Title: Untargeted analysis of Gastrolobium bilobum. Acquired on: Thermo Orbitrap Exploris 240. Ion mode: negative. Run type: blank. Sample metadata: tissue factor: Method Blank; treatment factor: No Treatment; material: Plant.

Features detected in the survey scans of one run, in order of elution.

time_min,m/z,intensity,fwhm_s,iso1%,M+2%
0.30,82.9541,7.1e4,1,-,-
0.30,356.0108,6.7e4,2,-,-
0.30,409.1699,4.7e4,2,-,-
0.30,265.8510,4.4e4,3,-,-
0.30,195.0948,2.9e4,1,-,-
0.30,202.9289,2.7e4,4,-,-
0.30,229.0579,6.9e4,1,-,-
0.30,166.0623,5.8e4,1,-,-
0.30,186.8640,4.9e4,2,-,-
0.30,314.1392,4.8e4,2,-,-
0.30,408.8232,3.8e4,10,-,-
0.30,343.8937,3.3e4,2,-,-
0.30,408.1691,3.0e4,2,-,-
0.30,261.0778,1.8e5,2,-,-
0.30,256.0860,8.5e4,2,-,-
0.30,293.0156,4.4e4,1,-,-
0.30,218.8761,4.2e4,2,-,-
0.30,143.9521,4.1e4,2,-,-
0.30,172.8303,2.7e4,1,-,-
0.30,215.8766,6.1e4,3,-,-
0.30,316.7392,5.5e4,3,-,-
0.30,251.0491,5.3e4,2,-,-
0.30,129.0193,4.5e4,3,-,-
0.30,219.9499,3.2e4,4,-,-
0.30,189.9402,3.1e4,1,-,-
0.30,319.0952,2.8e4,1,-,-
0.31,163.8974,8.9e4,5,-,-
0.31,79.0176,3.7e4,4,-,-
0.31,355.1583,5.6e4,3,-,-
0.31,212.9109,4.5e4,3,-,-
0.31,329.0654,4.1e4,1,-,-
0.31,219.8454,4.0e4,4,-,-
0.31,384.1611,3.3e4,4,-,-
0.31,195.8552,3.3e4,6,-,-
0.31,124.9914,3.1e4,1,-,-
0.31,135.8948,3.0e4,3,-,-
0.31,131.0714,2.9e4,2,-,-
0.31,213.8794,1.5e5,4,-,-
0.31,153.8686,6.9e4,4,-,-
0.31,315.8334,6.7e4,3,-,-
0.31,329.1243,6.3e4,2,-,-
0.31,267.9529,4.5e4,6,-,-
0.31,321.9037,3.5e4,2,-,-
0.31,192.9002,3.4e4,1,-,-
0.31,237.0769,8.0e4,1,-,-
0.31,118.9242,7.3e4,3,-,-
0.31,383.1896,4.9e4,3,-,-
0.31,147.9470,3.6e4,4,-,-
0.31,130.9365,3.3e4,2,-,-
0.31,199.8503,3.0e4,2,-,-
0.31,203.0882,2.7e4,1,-,-
0.32,129.9364,2.0e5,5,-,-
0.32,145.9236,1.9e5,4,16,17
0.32,223.9086,6.5e4,4,-,-
0.32,102.9319,5.2e4,3,-,-
0.32,82.0285,3.1e4,5,-,-
0.32,158.9756,2.9e4,2,-,-
0.32,101.9414,5.7e4,4,-,-
0.32,294.8307,3.4e4,2,-,-
0.32,161.0456,2.7e4,4,-,-
0.32,134.8946,1.9e5,3,-,-
0.32,142.9290,8.8e4,3,-,-
0.32,99.9258,7.7e4,4,-,-
0.32,255.9268,4.8e4,3,-,-
0.32,331.9326,3.5e4,4,-,-
0.32,194.9058,1.8e5,3,-,-
0.32,199.9814,1.3e5,2,-,-
0.32,214.9288,5.4e4,2,-,-
0.32,119.9076,4.7e4,3,-,-
0.32,263.8895,3.4e4,3,-,-
0.32,85.9465,2.9e4,3,-,-
0.32,132.9918,2.8e4,1,-,-
0.32,298.8074,2.7e4,2,-,-
0.33,115.9207,9.4e4,3,-,-
0.33,136.8917,6.1e4,3,-,-
0.33,155.8657,5.0e4,5,-,-
0.33,328.8105,2.7e4,1,-,-
0.33,101.9338,1.6e5,4,-,-
0.33,71.0138,1.3e5,2,-,-
0.33,273.8912,5.5e4,4,-,-
0.33,315.8932,3.7e4,7,-,-
0.33,101.9809,3.4e4,7,-,-
0.33,135.9710,3.3e4,8,-,-
0.33,412.1921,3.1e4,3,-,-
0.33,189.9212,3.0e4,2,-,-
0.33,290.8537,2.8e4,4,-,-
0.33,245.8751,2.6e4,3,-,-
0.33,177.9031,7.1e4,7,-,-
0.33,325.8622,4.8e4,5,-,-
0.33,248.9603,4.5e4,6,-,-
0.33,265.1481,3.1e4,3,-,-
0.33,165.8945,2.9e4,5,-,-
0.33,213.0153,2.9e4,1,-,-
0.33,121.0394,2.6e4,5,-,-
0.33,216.0878,2.6e4,1,-,-
0.33,171.9469,1.1e5,4,-,-
0.33,98.9392,8.3e4,4,-,-
0.33,326.1876,4.3e4,3,-,-
0.33,372.8082,3.3e4,3,-,-
0.34,102.9568,4.6e4,5,-,-
0.34,63.9926,2.8e4,1,-,-
0.34,249.9223,3.7e4,3,-,-
0.34,339.2001,5.8e4,3,-,-
0.34,117.0557,5.6e4,1,-,-
0.34,203.9368,5.4e4,4,-,-
0.34,231.9166,3.9e4,3,-,-
0.35,325.1843,1.8e5,3,-,-
0.35,119.9470,7.1e4,5,-,-
0.35,137.0357,1.8e5,3,-,-
0.35,258.8190,2.6e4,1,-,-
0.35,297.1530,1.2e5,2,-,-
0.35,312.1722,5.8e4,2,-,-
0.35,241.9889,3.2e4,1,-,-
0.35,159.0663,1.9e5,1,-,-
0.35,327.1610,3.0e4,2,-,-
0.36,171.0122,7.8e4,1,-,-
0.36,172.8679,5.6e4,7,-,-
0.36,97.0659,4.5e4,1,-,-
0.36,238.0234,2.5e4,3,-,-
0.36,165.0188,3.2e4,1,-,-
0.36,101.0242,2.9e4,1,-,-
0.36,376.8125,2.7e4,3,-,-
0.36,143.9520,3.4e4,5,-,-
0.37,275.8796,3.3e4,6,-,-
0.37,196.9106,3.3e4,1,-,-
0.37,271.1235,2.8e4,2,-,-
0.37,66.0098,6.4e4,3,-,-
0.37,143.8652,5.7e4,4,-,-
0.37,224.8035,4.3e4,8,-,-
0.37,62.9854,2.6e4,2,-,-
0.37,221.9029,4.3e4,9,-,-
0.37,264.9345,3.2e4,7,-,-
0.37,298.8073,2.7e4,1,-,-
0.37,217.1194,2.6e4,3,-,-
0.37,162.9779,3.6e4,6,-,-
0.37,291.2000,3.2e4,3,-,-
0.37,307.8557,3.1e4,2,-,-
0.37,148.9188,2.9e4,2,-,-
0.38,277.1843,3.9e4,2,-,-
0.38,147.9470,2.8e4,2,-,-
0.38,229.9974,3.2e4,3,-,-
0.38,417.8544,3.0e4,2,-,-
0.38,237.0770,3.0e4,2,-,-
0.38,205.9232,2.9e4,2,-,-
0.38,455.1381,7.0e4,2,-,-
0.38,157.8719,5.4e4,5,-,-
0.38,227.0603,5.0e4,3,-,-
0.38,353.8488,3.2e4,8,-,-
0.38,129.0193,3.2e4,3,-,-
0.39,183.8484,3.1e4,3,-,-
0.39,140.9861,3.8e4,9,-,-
0.39,171.0664,3.1e4,1,-,-
0.39,306.1420,3.1e4,2,-,-
0.39,175.9418,3.0e4,2,-,-
0.39,142.9818,2.9e4,3,-,-
0.39,210.8672,5.2e4,3,-,-
0.39,166.8331,3.5e4,1,-,-
0.39,158.8466,3.2e4,5,-,-
0.39,117.9287,3.1e4,6,-,-
0.40,251.0205,4.0e4,4,-,-
0.40,159.8787,3.6e4,4,-,-
0.40,227.0526,2.9e4,1,-,-
0.40,145.0507,3.6e4,3,-,-
0.40,190.8884,3.6e4,4,-,-
0.40,227.0578,5.6e4,2,-,-
0.40,183.9918,3.1e4,1,-,-
0.40,172.8303,2.9e4,1,-,-
0.40,249.1530,1.2e5,1,-,-
0.40,136.8630,9.6e4,6,-,-
0.40,186.9341,4.1e4,9,-,-
0.41,206.9217,3.4e4,4,-,-
0.41,215.0926,2.8e4,3,-,-
0.41,231.9166,4.2e4,2,-,-
0.41,388.8413,3.1e4,1,-,-
0.41,265.1479,3.9e4,1,-,-
0.41,226.8012,3.2e4,4,-,-
0.41,203.0753,2.7e4,4,-,-
0.41,185.8656,1.3e5,10,-,-
0.41,234.0343,5.2e4,7,-,-
0.41,219.9501,2.7e4,3,-,-
0.42,267.8480,3.2e4,4,-,-
0.42,203.0736,2.8e4,4,-,-
0.42,165.8945,3.5e4,8,-,-
0.42,82.0285,3.2e4,4,-,-
0.42,189.8529,3.0e4,1,-,-
0.42,187.9289,3.0e4,2,-,-
0.42,147.9270,2.6e4,1,-,-
0.42,275.8799,2.5e4,1,-,-
0.43,145.9498,3.3e4,8,-,-
0.43,192.9000,2.8e4,2,-,-
0.43,212.8847,1.8e5,3,-,-
0.43,275.9060,1.2e5,12,-,-
0.43,265.9121,3.6e4,3,-,-
0.43,145.9418,3.4e4,2,-,-
0.43,162.9399,1.6e5,6,-,-
0.43,239.9036,1.4e5,2,-,-
0.43,316.7392,5.8e4,2,-,-
0.43,213.9167,4.9e4,2,-,-
0.43,188.8947,3.8e4,5,-,-
0.43,222.9134,3.5e4,1,-,-
